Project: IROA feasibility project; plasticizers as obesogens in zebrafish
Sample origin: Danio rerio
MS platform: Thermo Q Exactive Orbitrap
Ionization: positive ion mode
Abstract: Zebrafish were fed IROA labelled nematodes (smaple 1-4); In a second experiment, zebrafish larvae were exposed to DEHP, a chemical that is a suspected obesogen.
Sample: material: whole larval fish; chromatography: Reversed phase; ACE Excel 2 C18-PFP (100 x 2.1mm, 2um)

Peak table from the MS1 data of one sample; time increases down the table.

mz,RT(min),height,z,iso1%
139.018,10.00,1.9e5,-,-
151.112,10.01,1.7e5,-,-
200.164,10.01,9.2e4,-,-
379.117,10.01,5.9e4,-,-
143.555,10.01,5.8e4,-,-
88.023,10.01,3.5e5,-,-
131.031,10.01,2.0e5,-,-
132.512,10.01,1.4e5,-,-
175.536,10.01,1.2e5,-,-
155.022,10.01,9.3e4,-,-
172.057,10.01,2.0e5,2,18
361.106,10.01,1.5e5,1,27
401.101,10.01,1.2e5,1,15
118.065,10.01,9.7e4,-,-
108.536,10.01,9.5e4,-,-
629.204,10.01,7.0e4,-,-
120.056,10.01,6.8e4,-,-
143.031,10.01,6.6e4,-,-
165.550,10.01,5.9e4,-,-
131.533,10.01,5.0e4,-,-
140.528,10.01,4.9e4,-,-
111.541,10.02,3.4e5,-,-
607.223,10.02,3.3e5,1,33
107.049,10.02,2.4e5,1,10
357.574,10.02,2.2e5,2,24
305.045,10.02,2.2e5,1,15
160.550,10.02,2.1e5,-,-
150.523,10.02,2.0e5,-,-
201.055,10.02,1.8e5,2,20
141.518,10.02,1.8e5,-,-
601.208,10.02,1.6e5,1,39
326.096,10.02,1.5e5,1,17
882.338,10.02,1.4e5,-,-
413.639,10.02,1.2e5,2,42
164.028,10.02,1.2e5,-,-
221.093,10.02,1.2e5,-,-
385.606,10.02,1.1e5,2,35
121.065,10.02,1.1e5,-,-
159.530,10.02,1.1e5,-,-
194.052,10.02,1.1e5,2,19
77.038,10.02,9.5e4,-,-
273.075,10.02,9.3e4,2,21
582.235,10.02,7.2e4,2,103
152.036,10.02,6.7e4,-,-
445.089,10.02,6.2e4,-,-
168.536,10.02,5.2e4,-,-
883.329,10.02,5.2e4,-,-
261.054,10.02,5.1e4,-,-
277.027,10.02,5.1e4,-,-
186.149,10.02,5.0e4,-,-
489.081,10.02,4.9e4,-,-
563.260,10.02,4.7e4,-,-
248.052,10.02,2.2e5,-,-
152.561,10.02,2.1e5,2,25
585.239,10.02,1.8e5,1,28
320.088,10.02,1.6e5,1,11
208.060,10.02,1.3e5,-,-
346.069,10.02,1.1e5,1,14
91.054,10.02,1.1e5,-,-
164.069,10.02,1.0e5,2,16
441.671,10.02,9.3e4,2,42
402.132,10.02,8.7e4,1,22
501.155,10.02,8.3e4,1,47
84.057,10.02,6.4e4,-,-
323.054,10.02,6.2e4,-,-
164.047,10.02,4.8e4,-,-
113.036,10.02,9.9e4,-,-
327.192,10.02,9.2e4,-,-
366.084,10.02,7.2e4,-,-
181.825,10.02,6.6e4,-,-
221.568,10.02,6.2e4,-,-
160.530,10.02,5.6e4,-,-
137.059,10.02,4.7e4,-,-
140.538,10.03,8.0e4,-,-
101.528,10.03,1.3e5,-,-
205.097,10.03,4.7e4,-,-
169.122,10.04,1.9e5,1,12
209.115,10.04,8.6e4,-,-
252.156,10.04,1.2e5,-,-
133.101,10.04,7.2e4,-,-
230.175,10.05,2.0e5,1,14
212.164,10.05,1.2e5,-,-
155.106,10.05,1.5e5,1,12
265.082,10.05,1.1e5,-,-
99.014,10.06,6.3e4,-,-
187.133,10.06,5.6e4,-,-
102.006,10.06,9.3e4,-,-
119.086,10.06,5.7e4,-,-
184.986,10.06,5.2e4,-,-
162.076,10.07,2.1e5,-,-
106.029,10.07,5.6e4,-,-
263.161,10.08,1.4e5,1,17
223.169,10.08,1.4e5,1,17
353.221,10.08,5.9e4,1,23
89.507,10.08,1.7e5,-,-
216.195,10.08,9.8e4,1,12
238.177,10.08,7.4e4,-,-
237.109,10.09,7.4e4,-,-
73.532,10.09,6.8e4,-,-
99.014,10.10,6.0e4,-,-
307.091,10.10,6.6e4,1,16
102.006,10.11,9.8e4,-,-
90.503,10.11,8.3e4,-,-
385.183,10.11,6.1e4,-,-
90.506,10.11,7.0e4,-,-
377.185,10.12,1.9e5,1,26
83.517,10.12,7.8e4,-,-
82.022,10.13,2.2e5,-,-
90.550,10.13,7.0e4,-,-
98.984,10.13,1.3e5,-,-
90.548,10.14,8.7e4,-,-
225.112,10.14,6.7e4,-,-
295.151,10.14,6.6e4,1,17
89.507,10.14,1.7e5,-,-
152.947,10.14,6.0e4,-,-
162.076,10.15,1.6e5,-,-
353.156,10.17,4.7e4,-,-
323.145,10.18,1.4e5,1,18
279.203,10.18,5.9e4,-,-
311.146,10.19,1.9e5,1,16
97.534,10.19,5.3e4,-,-
381.188,10.19,5.3e4,1,28
213.146,10.19,3.4e5,1,11
191.164,10.19,2.5e5,1,13
91.024,10.19,1.6e5,-,-
353.193,10.20,4.9e4,-,-
186.019,10.20,7.0e4,-,-
83.037,10.21,5.8e4,-,-
89.507,10.21,1.7e5,-,-
90.507,10.21,5.8e4,-,-
82.022,10.23,2.1e5,-,-
89.507,10.23,1.6e5,-,-
90.506,10.23,5.1e4,-,-
82.022,10.24,1.9e5,-,-
73.532,10.24,7.2e4,-,-
171.138,10.24,5.4e4,-,-
83.517,10.25,8.1e4,-,-
369.189,10.25,8.0e4,1,22
99.014,10.25,6.4e4,-,-
349.257,10.25,5.4e4,-,-
313.162,10.26,5.7e4,-,-
90.506,10.26,5.5e4,-,-
337.161,10.27,5.4e4,-,-
82.022,10.29,1.9e5,-,-
113.017,10.29,5.7e4,-,-
109.042,10.30,7.4e4,-,-
295.152,10.30,5.7e4,-,-
73.532,10.30,7.6e4,-,-
221.092,10.30,9.0e4,1,14
89.507,10.32,1.6e5,-,-
83.517,10.32,7.5e4,-,-
165.091,10.32,5.3e4,-,-
119.086,10.33,8.7e4,-,-
82.022,10.34,2.0e5,-,-
99.014,10.34,6.9e4,-,-
100.510,10.34,9.6e4,-,-
185.023,10.34,1.7e5,-,-
89.507,10.34,1.7e5,-,-
500.379,10.34,8.8e4,-,-
137.096,10.35,4.9e4,-,-
102.008,10.36,7.5e4,-,-
211.133,10.36,5.0e4,-,-
237.147,10.36,4.7e4,-,-
227.128,10.37,5.4e4,-,-
156.042,10.37,1.6e5,-,-
90.505,10.38,7.4e4,-,-
90.507,10.39,6.7e4,-,-
83.037,10.39,4.9e4,-,-
381.188,10.40,8.6e4,1,23
73.532,10.40,8.4e4,-,-
277.129,10.40,6.1e4,-,-
387.274,10.41,7.1e4,1,23
427.264,10.41,7.1e4,1,21
291.216,10.41,1.4e5,1,18
313.199,10.41,1.0e5,1,19
308.243,10.41,7.2e4,1,17
99.014,10.41,6.0e4,-,-
89.507,10.42,1.8e5,-,-
103.037,10.43,6.6e4,-,-
90.528,10.43,8.4e4,-,-
102.532,10.46,2.2e5,-,-
199.133,10.46,1.3e5,1,11
91.524,10.46,9.4e4,-,-
311.182,10.46,4.9e4,-,-
217.143,10.46,2.0e5,1,12
169.075,10.46,1.1e5,2,21
369.189,10.46,1.4e5,1,19
181.122,10.46,7.6e4,-,-
237.109,10.46,7.2e4,-,-
123.080,10.47,1.8e5,-,-
311.146,10.47,1.7e5,1,15
89.507,10.47,1.6e5,-,-
90.503,10.47,7.2e4,-,-
99.014,10.48,5.2e4,-,-
427.264,10.49,3.1e5,1,25
405.285,10.49,1.8e5,1,27
387.274,10.49,9.2e4,1,25
102.062,10.49,8.4e4,-,-
73.532,10.49,7.3e4,-,-
82.022,10.49,2.0e5,-,-
